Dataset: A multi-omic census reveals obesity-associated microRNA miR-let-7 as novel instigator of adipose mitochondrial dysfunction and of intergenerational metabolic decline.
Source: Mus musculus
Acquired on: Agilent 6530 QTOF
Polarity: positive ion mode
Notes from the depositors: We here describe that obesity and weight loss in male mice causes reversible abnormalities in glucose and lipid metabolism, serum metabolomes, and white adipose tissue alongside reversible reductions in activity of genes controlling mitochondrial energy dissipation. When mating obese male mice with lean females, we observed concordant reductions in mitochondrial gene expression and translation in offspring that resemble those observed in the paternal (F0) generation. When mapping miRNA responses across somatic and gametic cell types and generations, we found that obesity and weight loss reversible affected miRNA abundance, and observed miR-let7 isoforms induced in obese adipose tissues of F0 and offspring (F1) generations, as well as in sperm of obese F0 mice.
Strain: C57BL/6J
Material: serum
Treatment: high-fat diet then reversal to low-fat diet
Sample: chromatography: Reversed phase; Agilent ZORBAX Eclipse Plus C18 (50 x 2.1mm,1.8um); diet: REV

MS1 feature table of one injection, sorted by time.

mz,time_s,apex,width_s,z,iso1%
110.013,232,1.4e3,5,-,-
195.993,232,1.2e3,15,-,-
61.038,232,1.2e3,20,-,-
59.061,232,7.8e2,4,-,-
924.016,233,1.3e3,16,-,-
90.509,233,1.2e3,31,-,-
159.967,233,7.7e2,5,-,-
173.081,233,2.6e3,2,-,-
85.029,233,1.1e3,2,-,-
195.063,233,1.1e3,2,-,-
88.510,234,1.0e3,4,-,-
196.124,234,8.3e2,2,-,-
184.984,234,7.2e2,7,-,-
123.063,234,9.1e2,5,-,-
157.083,234,2.7e3,2,-,-
42.034,234,2.1e3,2,-,-
83.061,234,1.3e3,11,-,-
223.988,234,1.2e3,11,-,-
90.009,234,1.1e3,17,-,-
89.008,234,6.9e2,9,-,-
199.143,235,2.2e3,9,-,-
158.075,235,8.0e2,3,-,-
180.989,235,6.9e2,7,-,-
421.115,235,1.6e3,1,-,-
108.961,235,7.7e2,13,-,-
116.069,235,7.6e2,3,-,-
200.995,235,7.1e2,2,-,-
445.121,236,3.9e3,2,-,-
136.050,236,2.2e3,3,-,-
461.087,236,1.7e3,2,-,-
400.253,236,1.3e3,2,-,-
322.132,236,1.1e3,2,-,-
274.126,236,7.3e2,2,-,-
184.988,236,7.3e2,3,-,-
316.138,236,3.1e3,2,-,-
467.102,236,1.2e3,2,-,-
159.971,236,9.4e2,8,-,-
229.155,236,1.6e3,4,-,-
384.222,237,2.5e3,2,-,-
110.014,237,1.2e3,4,-,-
98.984,237,1.1e3,8,-,-
172.959,237,8.2e2,2,-,-
325.164,237,7.1e2,2,-,-
324.165,237,3.7e3,2,-,-
250.112,237,3.0e3,2,-,-
406.204,237,1.2e3,2,-,-
156.044,237,1.2e3,2,-,-
173.077,237,7.5e2,5,-,-
64.081,237,6.9e2,9,-,-
124.085,237,6.8e2,2,-,-
288.191,237,3.1e3,2,-,-
231.170,237,2.3e3,2,-,-
301.126,237,2.2e3,3,-,-
253.125,237,1.4e3,2,-,-
59.059,237,9.0e2,5,-,-
109.077,237,8.0e2,5,-,-
318.153,238,2.6e3,2,-,-
298.097,238,2.1e3,3,-,-
349.139,238,2.0e3,3,1,30
167.012,238,1.9e3,22,-,-
280.130,238,1.2e3,2,-,-
165.113,238,1.1e3,2,-,-
443.132,238,1.0e3,3,-,-
389.132,238,9.7e2,3,-,-
142.963,238,8.9e2,9,-,-
194.119,238,7.6e2,2,-,-
128.069,238,7.1e2,3,-,-
421.146,238,3.7e3,2,-,-
145.046,238,1.3e3,9,-,-
243.084,238,8.1e2,3,-,-
276.179,239,2.4e3,2,-,-
323.101,239,2.3e3,2,-,-
203.086,239,7.6e2,4,-,-
133.086,239,3.9e3,4,-,-
89.060,239,2.5e3,2,-,-
709.797,239,1.7e3,2,-,-
827.924,239,1.3e3,2,-,-
710.356,239,1.0e3,3,-,-
151.096,239,9.1e2,3,-,-
993.510,239,7.2e2,3,-,-
45.035,239,7.0e2,3,-,-
709.936,239,2.3e3,2,-,-
924.013,239,1.4e3,20,-,-
284.207,239,1.3e3,2,-,-
177.113,239,1.3e3,2,-,-
116.071,239,8.6e2,3,-,-
321.152,240,2.6e3,4,1,25
242.011,240,1.8e3,2,-,-
100.183,240,8.5e2,2,-,-
828.584,240,7.0e2,2,-,-
129.055,240,2.8e3,2,-,-
223.116,240,2.5e3,2,-,-
111.045,240,1.7e3,2,-,-
158.966,240,1.7e3,2,-,-
710.213,240,1.5e3,2,-,-
539.180,240,1.2e3,2,-,-
154.967,240,9.3e2,4,-,-
113.524,240,7.6e2,2,-,-
224.127,240,7.6e2,5,-,-
101.076,240,2.9e3,2,-,-
413.142,240,2.8e3,2,-,-
122.964,240,1.6e3,4,-,-
316.195,240,1.5e3,3,-,-
178.116,241,2.0e3,2,-,-
586.298,241,1.5e3,2,-,-
527.590,241,4.1e3,2,3,76
313.067,241,2.4e3,2,-,-
368.156,241,7.1e2,2,-,-
298.185,241,6.8e2,2,-,-
463.107,241,3.8e3,1,1,29
790.882,241,3.3e3,2,2,80
305.023,241,2.5e3,1,-,-
140.068,241,2.3e3,2,-,-
786.167,241,9.3e2,3,-,-
307.129,241,8.3e2,1,-,-
160.091,242,4.1e3,2,-,-
116.063,242,1.5e3,1,-,-
447.133,242,1.3e3,1,-,-
505.115,242,1.2e3,2,-,-
431.168,242,1.1e3,1,-,-
150.527,242,8.8e2,3,-,-
991.428,242,8.6e2,2,-,-
543.253,242,8.2e2,2,-,-
443.236,242,3.2e3,2,-,-
740.359,242,2.8e3,2,2,87
493.910,242,2.2e3,2,3,73
221.094,242,9.5e2,3,-,-
77.040,242,7.9e2,2,-,-
319.140,242,7.8e2,3,-,-
925.377,242,1.6e3,2,-,-
1012.942,242,1.5e3,1,1,56
573.310,242,7.3e2,3,-,-
917.896,242,3.6e3,3,2,103
450.217,242,3.2e3,2,2,29
428.247,242,1.3e3,2,-,-
617.261,242,1.1e3,3,-,-
923.867,242,8.9e2,2,1,79
449.965,243,3.4e3,2,2,55
276.179,243,2.9e3,2,-,-
459.702,243,2.4e3,3,-,-
661.327,243,1.8e3,3,-,-
920.907,243,1.5e3,3,-,-
593.609,243,1.2e3,2,3,74
195.119,243,8.7e2,2,-,-
175.118,243,7.4e2,1,-,-
612.267,243,3.5e3,2,3,96
455.953,243,3.1e3,3,2,45
284.134,243,9.3e2,3,-,-
929.392,243,8.4e2,2,2,67
928.879,243,7.0e2,3,1,80
618.933,243,6.9e2,1,-,-
456.205,243,3.7e3,3,-,-
459.450,243,2.0e3,3,-,-
844.313,243,1.9e3,3,-,-
445.250,243,1.6e3,3,1,35
866.296,243,1.1e3,2,-,-
455.705,243,8.2e2,3,-,-
202.065,244,1.6e3,2,-,-
463.192,244,1.4e3,2,-,-
936.867,244,1.2e3,3,2,71
243.076,244,1.2e3,2,-,-
847.368,244,1.1e3,3,-,-
466.184,244,1.0e3,2,-,-
619.938,244,8.5e2,2,-,-
214.016,244,7.6e2,2,-,-
121.137,244,3.2e3,5,-,-
83.061,244,2.5e3,2,-,-
361.150,244,1.3e3,3,-,-
349.147,244,9.6e2,3,-,-
163.036,244,2.2e3,1,-,-
230.061,244,1.8e3,2,-,-
361.157,244,8.6e2,4,-,-
136.055,244,7.2e2,2,-,-
140.962,244,7.0e2,4,-,-
368.191,245,3.2e3,2,-,-
385.215,245,1.4e3,2,-,-
859.891,245,8.6e2,1,-,-
86.097,245,7.1e2,3,-,-
341.043,245,3.2e3,2,-,-
416.212,245,1.3e3,1,-,-
601.875,245,1.2e3,3,-,-
227.086,245,1.2e3,2,-,-
217.106,245,8.4e2,3,-,-
61.038,245,8.2e2,3,-,-
344.211,245,4.1e3,2,2,42
143.106,245,3.4e3,2,-,-
687.413,245,3.2e3,1,1,47
567.236,245,1.7e3,2,-,-
363.025,245,1.1e3,3,-,-
391.168,245,8.2e2,2,-,-
429.149,245,8.0e2,3,-,-
605.866,246,2.6e3,3,3,108
611.856,246,2.0e3,3,-,-
991.366,246,1.4e3,2,2,93
913.789,246,8.8e2,2,-,-
919.291,246,8.8e2,3,2,81
362.178,246,8.0e2,2,-,-
478.277,246,4.0e3,2,1,23
908.297,246,3.5e3,2,2,76
601.205,246,2.2e3,3,3,92
911.307,246,1.8e3,3,2,83
158.096,246,1.7e3,2,-,-
927.273,246,1.1e3,3,2,82
195.996,246,9.2e2,5,-,-
125.094,246,9.2e2,2,-,-
110.013,246,8.3e2,3,-,-
610.859,246,7.7e2,2,-,-
602.203,246,7.5e2,3,-,-
914.280,246,6.9e2,3,-,-
853.809,246,9.6e2,2,-,-
912.789,246,7.4e2,3,2,67
512.245,247,3.5e3,3,1,30
533.176,247,3.5e3,2,1,28
539.187,247,2.8e3,2,1,29
177.111,247,1.5e3,2,-,-
952.485,247,2.2e3,1,1,42
359.132,247,1.5e3,3,-,-
111.044,247,1.4e3,2,-,-
89.060,247,1.3e3,3,-,-
495.457,247,1.2e3,2,-,-
248.111,247,1.1e3,2,-,-
230.100,247,1.1e3,3,-,-
222.099,247,3.0e3,2,-,-
133.087,247,1.8e3,2,-,-
189.077,247,1.6e3,3,-,-
102.126,247,6.9e2,1,-,-
244.081,248,2.2e3,2,-,-
129.056,248,1.3e3,2,-,-
196.098,248,3.6e3,2,-,-
218.078,248,3.5e3,1,-,-
273.096,248,3.3e3,1,-,-
420.231,248,1.1e3,3,-,-
151.033,248,9.7e2,4,-,-
666.308,248,9.5e2,2,-,-
115.080,248,7.2e2,5,-,-
158.099,248,2.0e3,3,-,-
420.238,248,1.4e3,3,-,-
514.289,248,1.3e3,2,-,-
621.281,248,1.2e3,2,-,-
275.110,248,1.2e3,2,-,-
223.988,248,9.9e2,3,-,-
190.050,249,3.3e3,2,-,-
186.114,249,2.2e3,2,-,-
439.102,249,8.2e2,3,-,-
531.182,249,1.2e3,2,-,-
172.096,249,1.1e3,2,-,-
90.508,249,1.1e3,11,-,-
154.969,249,9.1e2,6,-,-
279.144,249,7.7e2,2,-,-
337.114,249,1.7e3,1,-,-
179.991,249,1.5e3,9,-,-
103.040,249,1.4e3,3,-,-
357.094,249,1.3e3,2,-,-
263.142,249,1.1e3,7,-,-
172.958,249,7.7e2,4,-,-
267.144,250,2.6e3,2,-,-
178.121,250,1.4e3,5,-,-
88.509,250,7.4e2,6,-,-
245.100,250,2.4e3,2,-,-
390.187,250,1.5e3,2,-,-
698.613,250,1.4e3,2,2,84
559.689,250,1.4e3,3,-,-
408.220,250,1.3e3,2,-,-
559.884,250,7.6e2,3,-,-
90.008,250,1.1e3,9,-,-
195.123,250,1.0e3,7,-,-
559.291,251,3.4e3,3,-,-
140.068,251,2.7e3,4,-,-
127.038,251,2.4e3,2,-,-
559.091,251,2.1e3,3,-,-
466.245,251,1.5e3,4,3,70
244.156,251,1.5e3,2,-,-
698.865,251,1.4e3,3,2,81
102.127,251,9.9e2,6,-,-
231.121,251,4.2e3,2,-,-
209.139,251,3.8e3,2,-,-
429.243,251,2.2e3,2,-,-
412.217,251,2.2e3,2,-,-
42.035,251,2.0e3,6,-,-
559.491,251,1.9e3,3,-,-
158.962,251,1.9e3,8,-,-
699.107,251,1.5e3,3,-,-
136.052,251,1.3e3,2,-,-
466.078,251,1.1e3,2,3,128
943.984,251,9.6e2,5,-,-
59.061,251,9.5e2,11,-,-
61.040,251,8.4e2,7,-,-
435.199,251,8.0e2,2,-,-
583.212,251,4.0e3,2,1,25
577.201,251,3.4e3,2,1,25
120.080,251,7.4e2,7,-,-
113.061,252,1.7e3,2,-,-
333.114,252,1.4e3,3,-,-
166.086,252,1.2e3,3,-,-
206.153,252,1.0e3,3,-,-
276.127,252,3.6e3,2,-,-
167.014,252,1.5e3,3,-,-
145.048,252,1.3e3,10,-,-
225.113,252,1.2e3,4,-,-
249.154,252,1.1e3,4,-,-
109.078,252,7.2e2,3,-,-
139.112,252,7.0e2,2,-,-
160.097,253,2.2e3,3,-,-
61.008,253,2.1e3,7,-,-
310.979,253,1.1e3,2,-,-
472.780,253,9.4e2,2,-,-
105.036,253,1.1e3,2,-,-
275.118,253,1.0e3,3,-,-
227.174,253,9.0e2,7,-,-
922.422,253,8.1e2,3,-,-
192.069,253,4.2e3,2,-,-
601.928,253,1.1e3,2,-,-
133.091,253,9.7e2,4,-,-
130.047,253,7.7e2,4,-,-
279.105,253,7.3e2,1,-,-
130.252,253,6.8e2,3,-,-
245.102,254,2.3e3,2,-,-
340.184,254,1.6e3,2,-,-
331.165,254,1.5e3,2,-,-
553.236,254,1.4e3,4,-,-
201.122,254,1.2e3,2,-,-
223.117,254,1.1e3,3,-,-
262.137,254,7.7e2,2,-,-
174.057,254,7.7e2,3,-,-
712.835,254,4.2e3,2,2,69
575.210,254,2.8e3,2,-,-
83.052,254,1.9e3,2,-,-
972.437,254,1.8e3,2,-,-
553.228,254,1.7e3,3,-,-
240.141,254,1.4e3,3,-,-
912.895,254,8.3e2,2,2,115
847.828,254,3.2e3,2,2,80
424.419,254,2.6e3,2,-,-
555.906,254,1.8e3,2,-,-
416.927,254,1.8e3,2,2,36
842.849,254,1.3e3,2,-,-
421.172,254,9.1e2,3,-,-
116.071,254,8.2e2,7,-,-
839.837,255,3.1e3,2,2,81
498.252,255,3.1e3,2,-,-
662.310,255,2.8e3,2,2,52
560.231,255,2.7e3,2,3,96
879.439,255,1.7e3,2,1,48
847.333,255,9.3e2,2,-,-
192.105,255,3.2e3,1,-,-
718.323,255,1.9e3,3,-,-
825.264,255,1.5e3,3,-,-
417.189,255,1.2e3,3,-,-
440.226,255,1.1e3,3,-,-
555.240,255,1.0e3,2,-,-
156.101,255,9.2e2,1,-,-
835.727,255,8.7e2,2,-,-
549.503,255,8.3e2,2,-,-
719.336,255,7.4e2,2,-,-
174.114,255,7.2e2,1,-,-
509.213,255,6.9e2,5,-,-
634.340,255,3.7e3,2,1,40
748.400,255,2.0e3,2,2,64
621.227,255,1.7e3,1,1,36
837.735,255,1.5e3,3,-,-
656.323,255,1.3e3,3,-,-
748.155,255,1.1e3,2,-,-
302.207,255,8.8e2,2,-,-
834.750,255,7.9e2,2,-,-
196.096,255,7.0e2,3,-,-
547.307,256,3.3e3,2,-,-
748.655,256,1.7e3,3,-,-
740.863,256,8.2e2,2,-,-
735.777,256,1.3e3,2,-,-
849.223,256,8.8e2,3,2,70
224.127,256,7.4e2,3,-,-
76.040,256,2.8e3,2,-,-
569.286,256,9.1e2,2,-,-
103.040,256,8.9e2,3,-,-
762.299,256,8.2e2,3,-,-
147.076,256,7.1e2,9,-,-
424.175,256,7.1e2,2,-,-
245.184,256,6.9e2,3,-,-
347.133,257,3.7e3,2,-,-
262.167,257,1.3e3,2,-,-
312.167,257,2.2e3,3,-,-
432.088,257,1.7e3,2,-,-
83.061,257,1.6e3,2,-,-
295.137,257,1.4e3,3,-,-
597.260,257,1.2e3,3,-,-
686.350,257,1.0e3,2,-,-
145.049,257,9.1e2,3,-,-
118.086,257,4.0e3,45,-,-
838.444,257,3.3e3,2,-,-
419.729,257,2.8e3,2,2,57
619.236,257,2.1e3,2,-,-
319.141,257,1.4e3,4,-,-
781.332,257,1.1e3,2,-,-
614.280,257,7.8e2,2,-,-
211.093,257,7.6e2,3,-,-
419.311,257,7.4e2,5,-,-
595.323,258,3.7e3,2,-,-
792.760,258,3.2e3,2,3,117
144.079,258,2.9e3,2,-,-
114.065,258,2.5e3,7,-,-
